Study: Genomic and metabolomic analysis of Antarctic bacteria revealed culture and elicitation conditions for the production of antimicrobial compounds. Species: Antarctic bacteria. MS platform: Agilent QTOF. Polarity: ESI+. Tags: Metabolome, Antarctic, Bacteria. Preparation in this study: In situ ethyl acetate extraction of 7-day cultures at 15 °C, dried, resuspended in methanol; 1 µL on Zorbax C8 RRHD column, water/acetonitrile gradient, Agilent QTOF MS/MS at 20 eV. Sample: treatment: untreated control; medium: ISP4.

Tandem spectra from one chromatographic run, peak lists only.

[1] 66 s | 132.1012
59.069[1000]
132.098[869]
73.025[819]
58.061[806]
60.077[218]
107.043[105]
77.034[87]
117.060[81]
119.027[42]
90.898[41]
79.939[40]

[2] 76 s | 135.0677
135.070[1000]
81.939[257]
107.088[207]
107.050[136]
92.026[51]
79.020[50]
94.066[39]
60.000[39]
79.938[31]
72.939[25]
82.936[25]
119.036[21]
108.052[21]
92.051[16]

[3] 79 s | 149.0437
75.026[1000]
73.048[618]
71.032[597]
61.010[592]
115.004[563]
65.038[489]
91.053[217]
102.964[199]
58.023[175]
72.033[120]
103.965[120]
60.006[117]
51.022[116]
69.999[112]

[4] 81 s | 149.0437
81.068[1000]
133.012[720]
55.013[529]
55.057[435]
91.053[433]
75.024[394]
66.040[370]
71.075[345]
108.062[333]
105.071[309]
82.063[275]
122.034[269]
79.053[247]
107.082[239]

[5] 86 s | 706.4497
706.455[1000]
706.374[5]

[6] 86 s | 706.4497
706.454[1000]
109.100[5]

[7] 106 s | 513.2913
297.156[1000]
369.176[952]
513.294[701]
370.180[532]
169.073[440]
168.067[153]
185.065[113]
265.166[102]
131.073[99]
299.166[93]
84.079[91]
211.097[91]
371.198[90]
413.213[86]

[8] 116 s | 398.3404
398.342[1000]
98.094[6]

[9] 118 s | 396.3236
105.059[1000]
279.098[991]
158.031[460]
271.100[336]
150.087[262]
394.326[178]

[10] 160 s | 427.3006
427.299[1000]
325.326[121]
147.063[73]
413.340[46]
158.971[39]
316.217[33]
272.215[22]
229.210[16]

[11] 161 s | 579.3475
265.176[1000]
435.306[907]
411.233[478]
187.056[259]
169.047[205]
237.143[177]
436.313[174]
412.233[123]
266.185[100]
170.051[64]
383.205[60]
433.292[46]
394.224[37]
477.328[35]

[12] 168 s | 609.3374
609.340[1000]
591.330[63]
105.071[43]
441.207[38]
396.181[38]
423.279[36]
592.323[35]
282.273[34]
88.108[30]
467.312[29]
537.370[26]
309.331[25]
446.234[25]
298.185[24]

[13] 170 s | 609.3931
293.203[1000]
463.335[953]
609.396[737]
187.057[668]
464.340[433]
439.269[363]
169.047[268]
440.267[233]
294.212[162]
465.337[155]
105.068[121]
222.116[111]
265.182[99]
467.307[92]

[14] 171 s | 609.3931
609.394[1000]
445.230[184]
111.082[150]
284.282[149]
186.123[78]
219.135[77]
294.201[73]
565.570[63]
591.314[60]
601.914[45]
455.336[42]
601.434[23]
321.030[20]
463.332[20]

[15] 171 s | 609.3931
609.400[1000]
282.272[337]
407.321[298]
175.133[294]
592.322[252]
299.234[207]
240.159[205]
565.565[173]
439.285[165]
263.143[156]
411.241[143]
310.313[141]
465.271[137]
117.089[133]

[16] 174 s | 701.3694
701.374[1000]
563.500[874]
564.513[118]
109.101[112]
317.091[101]
89.057[91]
318.089[89]
407.278[86]
251.232[84]
147.096[74]
177.111[53]
633.398[52]
408.276[43]
379.070[41]

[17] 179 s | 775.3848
775.381[1000]
391.104[195]
563.498[178]
564.499[157]
463.250[122]
95.086[111]
564.519[108]
338.243[100]
185.182[97]
114.091[94]
549.480[94]
97.098[88]
647.401[85]
407.271[83]

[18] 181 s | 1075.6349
1075.645[1000]
684.453[30]
87.040[14]
951.502[14]
1071.488[13]
261.159[12]
491.230[11]
943.636[11]
815.514[10]
414.197[9]
571.239[9]
582.304[9]
79.090[9]
526.230[9]

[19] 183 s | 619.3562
619.363[1000]
182.032[6]

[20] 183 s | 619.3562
619.361[1000]
105.069[41]
69.033[38]
121.066[34]
499.288[31]
99.040[27]
129.054[26]
338.338[24]
391.147[20]
95.084[20]
121.077[19]
380.377[18]
72.081[15]
106.073[14]

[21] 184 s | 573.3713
573.379[1000]
86.095[98]
362.116[68]
111.015[58]
296.230[51]
431.284[50]
255.168[45]
475.376[45]
195.130[19]
406.217[16]
557.383[14]

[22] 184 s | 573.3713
573.374[1000]
118.121[84]
97.098[78]
352.203[55]
275.199[53]
277.212[51]
451.309[50]
404.309[42]
208.175[38]
227.123[37]
314.319[37]
353.261[34]
409.324[32]
161.134[31]

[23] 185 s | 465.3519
465.355[1000]
451.317[27]
156.057[21]
283.169[16]

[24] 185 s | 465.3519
465.358[1000]
133.088[70]
239.151[43]
172.110[38]
116.058[34]
241.162[30]
299.176[29]
420.325[24]
72.091[14]
178.120[12]
221.135[11]
218.068[10]

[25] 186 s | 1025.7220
1025.729[1000]
59.062[82]
631.310[81]
563.400[48]
1023.731[21]
1019.288[21]
1020.327[20]
643.439[17]

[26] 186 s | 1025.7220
1025.726[1000]
594.163[69]
661.028[55]
579.377[53]
324.119[51]
517.354[43]
242.280[33]
887.614[33]
857.630[31]
773.280[31]
715.525[30]
840.478[26]
123.082[25]
841.559[23]

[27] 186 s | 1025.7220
1025.728[1000]
59.049[693]
322.395[430]
118.084[254]
655.456[232]
993.596[231]
885.556[191]
124.078[189]
87.046[184]
197.076[176]
107.966[170]
994.355[162]
968.742[144]
99.080[141]

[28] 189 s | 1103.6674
1103.671[1000]
521.206[29]
1097.694[21]
866.497[21]
115.074[19]
860.065[16]
1096.750[16]
989.623[16]
913.573[14]
1096.640[13]
957.616[13]
424.090[12]
1096.583[12]
407.292[11]

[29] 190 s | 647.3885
647.394[1000]
371.267[17]
517.329[14]

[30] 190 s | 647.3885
647.392[1000]
645.452[6]
643.715[6]
463.718[5]

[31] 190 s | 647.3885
647.392[1000]
301.150[41]
121.066[41]
249.179[34]
438.964[24]
57.068[22]
397.221[21]
482.277[19]
407.283[16]
391.145[16]
249.108[15]
271.097[15]
317.211[12]
115.085[12]

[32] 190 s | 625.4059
105.069[1000]
625.403[482]
519.324[114]
173.115[71]
77.039[64]
106.073[61]
385.293[60]
520.337[40]

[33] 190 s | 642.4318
625.406[1000]
105.068[863]
627.431[338]
626.403[312]
642.423[309]
626.422[290]
106.072[171]
505.354[168]
109.030[165]
112.048[159]
111.111[113]
503.323[109]
377.311[102]
342.695[51]

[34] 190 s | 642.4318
105.068[1000]
106.071[146]
627.423[109]
72.088[94]
625.406[94]
91.055[87]
335.212[81]
502.344[64]
449.251[61]
227.085[60]
177.105[59]
626.410[55]
57.072[53]
506.355[51]

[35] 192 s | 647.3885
647.392[1000]
507.452[79]
391.203[72]
463.309[64]
294.949[43]
521.295[35]
461.005[25]
645.191[18]
631.476[17]
644.286[17]
643.541[15]
643.760[12]
644.971[12]
172.112[9]

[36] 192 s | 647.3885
391.205[1000]
392.205[398]
225.113[195]
313.271[159]
378.321[139]
391.256[138]
537.387[113]
644.050[89]
517.353[83]
410.234[82]
318.199[76]
135.114[70]
644.087[64]
339.074[61]

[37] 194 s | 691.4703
691.474[1000]
435.237[96]
409.326[53]
453.296[35]
436.234[30]
143.104[26]
435.186[16]
560.319[16]
689.917[15]
651.408[8]
338.167[8]
631.479[7]

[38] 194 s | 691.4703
691.474[1000]
435.232[806]
436.256[231]
436.233[129]
193.121[107]
607.636[97]
477.241[79]
293.172[71]
415.301[67]
647.428[58]
526.216[54]
490.060[50]
437.259[49]
329.946[47]

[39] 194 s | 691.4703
435.235[1000]
436.239[342]
453.249[87]
59.064[70]
57.036[65]
461.221[57]
193.120[54]
185.130[52]
258.034[50]
203.114[43]
322.130[43]
87.044[38]
437.243[37]
86.094[34]

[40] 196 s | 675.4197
675.425[1000]
373.281[7]

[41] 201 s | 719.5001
719.503[1000]
435.233[271]
436.252[31]
105.065[19]
313.073[16]
453.243[14]
717.489[10]
436.331[10]
716.067[10]
301.079[10]
717.783[9]
685.574[9]
703.567[9]
454.238[8]

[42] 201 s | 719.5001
435.235[1000]
719.505[819]
436.239[186]
86.095[52]
309.185[33]
97.099[30]

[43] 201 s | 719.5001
435.235[1000]
436.236[244]
453.241[73]
437.241[43]

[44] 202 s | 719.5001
719.506[1000]
435.236[104]
436.227[15]
176.135[14]
211.127[11]
453.241[9]
373.756[7]
436.253[6]
86.099[5]

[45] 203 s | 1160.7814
1160.789[1000]
490.293[21]
1145.965[19]
482.104[19]
1019.840[13]
1116.750[12]
1013.710[12]
838.444[10]
1155.184[7]
645.405[5]

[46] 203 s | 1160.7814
1160.787[1000]
615.342[88]
59.061[62]
380.223[61]
275.179[43]
536.327[39]
548.295[30]
562.998[28]
1158.917[25]
1098.740[22]
1146.820[21]
1116.756[20]
767.590[19]
834.664[17]

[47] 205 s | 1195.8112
1195.823[1000]
731.407[37]
954.555[30]
730.279[28]
619.290[26]
729.281[19]
844.537[16]
898.495[15]
732.403[14]
731.309[11]
563.237[11]
676.389[11]
789.482[10]
843.381[10]

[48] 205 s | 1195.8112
1195.817[1000]
732.420[51]
785.349[49]
842.416[47]
620.281[45]
675.350[40]
786.371[39]
954.556[37]
676.352[34]
729.282[32]
955.535[28]
953.529[27]
898.479[27]
563.228[24]

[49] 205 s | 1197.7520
1197.753[1000]
677.377[245]
919.718[143]
1110.853[141]
1192.437[141]
1193.898[128]
1184.121[127]
1193.598[122]
1193.025[120]
584.490[116]
1002.786[110]
721.198[109]
735.401[109]

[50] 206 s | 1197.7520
1197.740[1000]
219.171[342]
622.309[324]
1193.637[187]
566.235[163]
620.292[156]
1192.274[154]
899.645[150]
902.636[123]
1192.727[115]
886.259[112]
1192.396[108]
1192.786[105]
972.530[104]

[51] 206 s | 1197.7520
219.168[1000]
1197.764[965]
734.410[639]
620.288[486]
733.398[479]
787.357[457]
205.133[446]
730.289[404]
731.285[394]
528.289[377]
733.428[325]
233.169[309]
266.297[307]
175.128[305]

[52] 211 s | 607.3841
186.119[1000]
281.054[854]
129.091[755]
495.267[724]
496.260[696]
552.326[672]
222.235[445]
327.087[442]
115.092[405]
312.241[348]
177.116[318]
281.287[297]
497.262[275]
193.117[256]

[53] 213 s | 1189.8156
1189.818[1000]
1136.762[23]
615.341[12]
1171.801[9]
1147.404[9]
838.446[7]

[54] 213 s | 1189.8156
1189.823[1000]
335.248[39]
256.177[26]
795.438[24]
850.584[22]
1042.768[22]
796.636[18]
140.066[15]
1143.481[14]
222.120[14]
839.506[14]
897.686[13]
1185.905[13]
603.365[13]

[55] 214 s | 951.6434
951.641[1000]
501.884[235]
697.406[119]
695.405[94]
947.764[81]
599.321[77]
737.511[63]
884.098[47]
553.488[47]
862.496[43]
926.192[38]
933.510[36]
696.389[32]
807.585[28]

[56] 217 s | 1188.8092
1188.820[1000]
1075.882[23]
996.751[16]
1126.755[15]
379.210[14]
838.484[12]
1163.424[11]
1144.233[11]
888.057[10]
713.325[8]
492.277[7]
1169.010[6]
1182.193[6]

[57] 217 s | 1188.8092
1188.822[1000]
1041.744[42]
1017.643[24]
216.090[20]
160.034[20]
1023.720[16]
837.593[16]
996.764[12]
884.680[12]
154.081[12]
113.036[11]
1172.334[9]
1182.300[8]
1043.552[7]

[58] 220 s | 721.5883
721.593[1000]
262.098[17]
679.458[12]
718.266[9]
693.782[8]
57.069[7]
717.238[6]
200.984[5]

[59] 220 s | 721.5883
721.595[1000]
291.201[35]
465.366[28]
59.058[23]
689.536[18]
718.445[15]
718.172[10]
437.250[10]
717.266[9]
677.279[9]
251.176[9]
313.198[8]
87.046[8]

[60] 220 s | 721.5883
721.592[1000]
87.044[98]
141.116[54]
71.087[48]
644.533[25]
203.132[23]
204.134[22]
228.128[21]
263.130[20]
439.357[20]
431.315[18]
717.432[16]
230.169[13]
619.503[13]

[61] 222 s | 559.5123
559.516[1000]
545.828[12]

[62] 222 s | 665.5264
665.532[1000]
559.519[14]

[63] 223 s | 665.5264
665.533[1000]
609.401[10]
181.128[6]
409.283[6]
284.176[5]

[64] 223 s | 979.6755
979.684[1000]
695.411[276]
696.412[107]
534.378[63]
357.124[52]
694.393[46]
277.080[39]
714.441[39]
973.679[35]
203.127[35]
695.258[28]
697.415[28]
59.047[26]
834.584[25]

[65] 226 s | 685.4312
685.437[1000]
685.589[9]
684.994[8]

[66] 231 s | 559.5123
559.518[1000]
559.390[20]
559.852[13]
559.238[6]

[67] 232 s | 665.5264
665.532[1000]
610.420[8]
133.823[8]
354.328[6]
553.335[6]

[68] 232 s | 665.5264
665.531[1000]
663.335[38]
553.338[26]
609.407[20]
560.392[15]
89.057[15]
440.200[13]
70.065[12]
328.282[11]
560.521[10]
552.326[8]
429.090[8]
651.090[6]
183.123[6]

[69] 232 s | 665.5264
665.535[1000]
70.067[49]
311.288[40]
497.268[35]
283.263[31]
384.152[26]
496.270[22]
154.098[21]
441.231[20]
444.206[17]
324.284[17]
91.938[14]
495.259[13]
154.081[10]

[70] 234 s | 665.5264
665.534[1000]
608.382[18]
662.654[9]
352.671[9]

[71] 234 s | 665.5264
665.530[1000]
609.405[20]
57.069[19]
385.388[13]
265.981[13]
608.395[12]
196.107[11]
559.541[8]
561.528[8]
454.068[7]
309.288[7]
64.977[6]
566.490[5]

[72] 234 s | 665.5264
665.536[1000]
136.073[66]
496.271[59]
125.094[55]
311.298[36]
497.260[36]
631.541[33]
114.898[30]
283.258[29]
495.253[28]
441.221[25]
430.302[24]
265.249[23]
662.931[15]

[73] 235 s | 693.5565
693.564[1000]
271.104[8]

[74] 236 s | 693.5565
693.565[1000]

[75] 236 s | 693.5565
693.564[1000]
311.292[7]
309.271[7]
400.981[6]
437.325[5]
352.281[5]

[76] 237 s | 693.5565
693.560[1000]
140.105[20]
668.953[16]
689.054[15]
281.049[14]
689.862[14]
102.122[9]
621.634[8]
690.207[5]

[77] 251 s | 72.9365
55.934[1000]
72.937[410]
56.942[140]
57.935[32]

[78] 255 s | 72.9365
58.027[1000]
56.940[283]
72.936[250]
55.936[170]
